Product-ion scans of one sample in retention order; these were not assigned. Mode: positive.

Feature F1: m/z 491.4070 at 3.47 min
strong (>30%): 59.0633 431.2439 409.3015
medium (5-30%): 474.3519 431.1826 432.2650 474.3104 379.1563 456.3865 456.3488 195.0454 431.2808
weak (<5%): 435.2334 133.0856

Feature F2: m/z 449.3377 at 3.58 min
strong (>30%): 449.3374 59.0626
medium (5-30%): 432.3370 414.3404 432.3475 342.3048 414.3235 342.3180 195.0337 255.0048 116.9685
weak (<5%): 341.3096 396.2981 372.9725 207.0937 129.0533 325.2848

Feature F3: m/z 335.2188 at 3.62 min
strong (>30%): 335.2208 318.2829
medium (5-30%): 256.9658 227.1804 163.1478
weak (<5%): 222.7952 222.9005 195.0342 96.0914 95.0882 82.0703 249.8212 59.0685

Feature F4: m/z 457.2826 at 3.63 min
strong (>30%): 323.2251 457.2826
medium (5-30%): 341.2385 397.2654 396.9902

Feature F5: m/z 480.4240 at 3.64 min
strong (>30%): 463.4036 480.4218 286.3116
medium (5-30%): 133.0879 297.0839 239.1466 463.3727 207.0273 89.0589 417.3517 281.0520
weak (<5%): 313.3126 177.1097 372.9671 371.1024

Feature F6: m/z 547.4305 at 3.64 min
strong (>30%): 547.4242
medium (5-30%): 427.0139 59.0615 530.3530 513.3325
weak (<5%): 323.2212 487.0301 513.3523 324.9031 487.2787 467.4186 195.0357 529.4408 487.0497 487.3043 445.0127 450.3946 195.0485 433.3925 335.1909 427.0453

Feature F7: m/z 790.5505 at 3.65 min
strong (>30%): 790.5593
medium (5-30%): 772.5410 184.0728 772.5681
weak (<5%): 788.0053 401.1863 402.1898 195.0317 596.2065 773.5638 432.2592 596.3419 591.3514 59.0638 217.0209

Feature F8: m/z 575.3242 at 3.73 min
strong (>30%): 217.0175 575.3261
medium (5-30%): 558.4607 381.2975
weak (<5%): 279.2336 277.2167 457.2843

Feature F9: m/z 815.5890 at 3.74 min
strong (>30%): 457.2846 815.5919 755.5712
medium (5-30%): 323.2258 681.5363 663.5236 397.2635 415.2731 341.2364

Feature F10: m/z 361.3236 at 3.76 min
strong (>30%): 343.3095 361.3202
medium (5-30%): 269.2773 267.2728 341.3059 95.0868
weak (<5%): 57.0722 268.2760 287.2830 71.0858 85.1023 81.0708 109.0995

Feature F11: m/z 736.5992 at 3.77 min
strong (>30%): 360.3189 378.2896 557.4424 359.3147 361.3213 342.3081 377.3452 341.3046 343.3107 378.3476 376.3418
medium (5-30%): 736.5936 268.2722 267.2683 415.2721
weak (<5%): 323.2276 245.1589 269.2744 557.9447

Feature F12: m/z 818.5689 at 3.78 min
strong (>30%): 818.5640 460.2574
medium (5-30%): 323.2259
weak (<5%): 397.2619 755.5721 341.2352 681.5337 478.2679 756.5722

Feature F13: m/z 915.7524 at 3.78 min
strong (>30%): 557.4417 378.2889
medium (5-30%): 736.5936

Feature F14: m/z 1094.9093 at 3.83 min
strong (>30%): 557.4407 736.5954
medium (5-30%): 378.2882 915.7454 376.3423 377.3488
weak (<5%): 557.9462 359.3125 737.0950 360.3160

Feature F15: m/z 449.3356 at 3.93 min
strong (>30%): 59.0624 449.3360
medium (5-30%): 407.2533 195.0300 417.3391 381.2913

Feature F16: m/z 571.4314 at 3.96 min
strong (>30%): 372.2436 554.4410 467.2573 195.0353 518.4510 177.1141 513.2949 446.0177 413.2592 554.4858 371.2346 283.1796
medium (5-30%): 451.3465 372.2155 133.0835 321.2454 165.0907 381.3008 377.4522 377.0685 554.3463 59.0589

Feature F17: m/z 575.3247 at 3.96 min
strong (>30%): 217.0186 575.3282
medium (5-30%): 558.4669 381.2885
weak (<5%): 558.4479 495.2289

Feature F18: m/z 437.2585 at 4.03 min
strong (>30%): 437.2580 389.2357 59.0653
medium (5-30%): 392.2969 149.0260 274.9703 256.9673 419.3860 377.0563 113.0599

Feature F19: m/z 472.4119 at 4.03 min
strong (>30%): 338.1981 413.2611 59.0613
medium (5-30%): 149.0278 391.3958 341.3302 409.4139

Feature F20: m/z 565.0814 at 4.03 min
strong (>30%): 371.0549 195.0366
medium (5-30%): 329.0056 565.0898 353.0465
weak (<5%): 116.9690 268.9608

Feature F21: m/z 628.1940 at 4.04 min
strong (>30%): 371.1036 355.0711 628.1931
medium (5-30%): 445.1216 223.0645 266.9987 429.0882 341.0204 281.0522 297.0804 207.0321 359.0287
weak (<5%): 611.1756

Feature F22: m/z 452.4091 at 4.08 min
strong (>30%): 417.3728 435.3796 239.1479
medium (5-30%): 133.0857 305.2531 399.3548 319.2583
weak (<5%): 174.1492 121.0986 435.2281 89.0594 149.1332 69.0721 435.3273

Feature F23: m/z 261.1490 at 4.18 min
strong (>30%): 98.9762 201.0367
medium (5-30%): 158.9966 140.9996 147.1084 138.1120 98.9371
weak (<5%): 220.0544 159.0323

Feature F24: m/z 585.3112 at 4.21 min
strong (>30%): 195.0346
medium (5-30%): 585.3130 116.9675

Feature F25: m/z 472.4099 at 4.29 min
strong (>30%): 472.4072 59.0628 413.2633
medium (5-30%): 352.2686 351.2641 338.2381 456.0315 437.3433 352.2453
weak (<5%): 301.1359 437.3684 409.4092 370.2806

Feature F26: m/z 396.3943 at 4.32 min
strong (>30%): 149.0235 59.0621 379.2062
medium (5-30%): 249.0752 261.1507 379.2264 101.0600 379.3086 55.0557
weak (<5%): 343.2592 113.1353 113.1288 232.9795 71.0894

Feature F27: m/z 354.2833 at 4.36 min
strong (>30%): 354.2805 103.0744
medium (5-30%): 175.1353 59.0518 337.3352 233.9845 148.8882 232.9779 294.0081 320.3055 337.2135 146.8745 59.0581 337.2640
weak (<5%): 337.3094 336.0586 319.2929 163.0919 293.9339 273.2596 119.0707 99.0418 83.0889 175.2009 319.2550

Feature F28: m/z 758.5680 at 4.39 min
strong (>30%): 758.5639
medium (5-30%): 184.0728

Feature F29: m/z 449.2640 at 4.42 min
strong (>30%): 282.2785 449.2650
medium (5-30%): 59.0628

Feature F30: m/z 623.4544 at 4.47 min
strong (>30%): 623.4531
medium (5-30%): 59.0615 343.2243
weak (<5%): 606.2662 606.4713 588.4640 195.0366 563.1888 561.2947 545.2739

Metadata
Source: Homo sapiens
Material: fasted plasma
Method: positive mode QTOF
Clinical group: healthy control
Project: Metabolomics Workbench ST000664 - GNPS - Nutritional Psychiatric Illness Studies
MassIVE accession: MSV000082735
